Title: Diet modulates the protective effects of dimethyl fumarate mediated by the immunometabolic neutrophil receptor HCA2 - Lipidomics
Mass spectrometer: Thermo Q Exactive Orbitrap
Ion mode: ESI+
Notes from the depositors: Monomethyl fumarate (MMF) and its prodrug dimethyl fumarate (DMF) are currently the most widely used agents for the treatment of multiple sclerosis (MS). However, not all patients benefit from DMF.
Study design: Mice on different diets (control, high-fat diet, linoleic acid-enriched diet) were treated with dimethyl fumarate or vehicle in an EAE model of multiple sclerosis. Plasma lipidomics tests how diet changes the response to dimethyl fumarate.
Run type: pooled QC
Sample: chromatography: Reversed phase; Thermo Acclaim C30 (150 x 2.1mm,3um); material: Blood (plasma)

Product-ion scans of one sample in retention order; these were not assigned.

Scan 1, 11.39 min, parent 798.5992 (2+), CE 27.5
798.611 2
184.074 100
125.000 2

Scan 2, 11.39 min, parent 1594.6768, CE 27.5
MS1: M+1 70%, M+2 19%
809.587 5
808.585 44
750.512 5
749.511 55
626.523 9
625.519 100
604.539 2
603.536 30
469.269 1
465.240 5
198.089 6
188.008 1
146.982 50

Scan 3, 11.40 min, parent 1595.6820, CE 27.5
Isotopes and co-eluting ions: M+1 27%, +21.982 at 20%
1071.968 1
841.120 1
810.595 5
809.588 40
808.737 2
808.584 41
751.523 4
750.515 39
750.305 1
749.511 52
627.527 4
626.628 2
626.522 73
625.519 100
625.433 1
604.540 18
603.537 25
524.318 2
469.273 1
465.239 6
343.520 1
198.090 8
188.008 2
184.074 14
164.992 1
147.985 2
146.982 77

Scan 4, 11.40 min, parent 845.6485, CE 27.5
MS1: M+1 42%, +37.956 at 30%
743.085 13
523.387 11
375.712 13
358.161 12
310.917 13
251.911 11
186.900 12
184.074 100
91.953 43
91.948 12

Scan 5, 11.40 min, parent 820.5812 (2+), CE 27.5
761.518 14
637.522 32
615.537 4
592.040 4
560.633 4
486.826 4
469.732 3
439.242 3
331.776 4
274.656 3
204.342 3
186.078 3
185.076 9
184.074 100
146.982 12
125.000 2
116.554 2
115.539 2

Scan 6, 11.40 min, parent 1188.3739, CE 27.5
873.324 32
639.801 32
625.518 43
146.982 100
125.017 33
120.088 27
109.985 28
91.955 52
91.949 86

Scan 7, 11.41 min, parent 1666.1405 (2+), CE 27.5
1563.567 21
1108.772 22
809.593 65
808.584 100
750.520 20
749.511 70
626.518 36
625.519 90
516.703 17
513.484 19
465.122 16
349.665 14
329.484 14
305.062 14
277.946 15
262.782 14
234.845 12

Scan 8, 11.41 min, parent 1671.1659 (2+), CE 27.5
891.064 37
809.589 73
808.592 100
750.523 51
749.512 73
744.433 30
625.521 69
574.340 27
477.409 25
393.538 32
260.808 27
248.974 23

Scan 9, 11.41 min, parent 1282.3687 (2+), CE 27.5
809.597 70
808.587 100
749.514 64
625.519 87

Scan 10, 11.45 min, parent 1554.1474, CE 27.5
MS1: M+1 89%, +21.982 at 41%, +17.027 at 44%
451.262 20
384.328 20
381.115 20
294.762 16
265.524 19
184.074 100
153.342 13
146.982 22
145.367 13
125.303 10
111.985 9

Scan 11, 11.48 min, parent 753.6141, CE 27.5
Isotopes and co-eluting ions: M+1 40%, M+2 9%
733.571 2
402.711 1
400.353 1
256.977 1
184.074 100
155.169 1
125.000 1
119.087 1
105.964 1
94.038 1
91.953 5
86.097 2
60.081 2
58.063 1

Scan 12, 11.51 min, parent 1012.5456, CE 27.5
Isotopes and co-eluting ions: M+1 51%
815.253 12
808.583 69
749.511 66
723.415 10
625.518 100
603.540 20
495.718 10
146.982 74
112.984 8
91.954 31
91.948 17
86.097 31
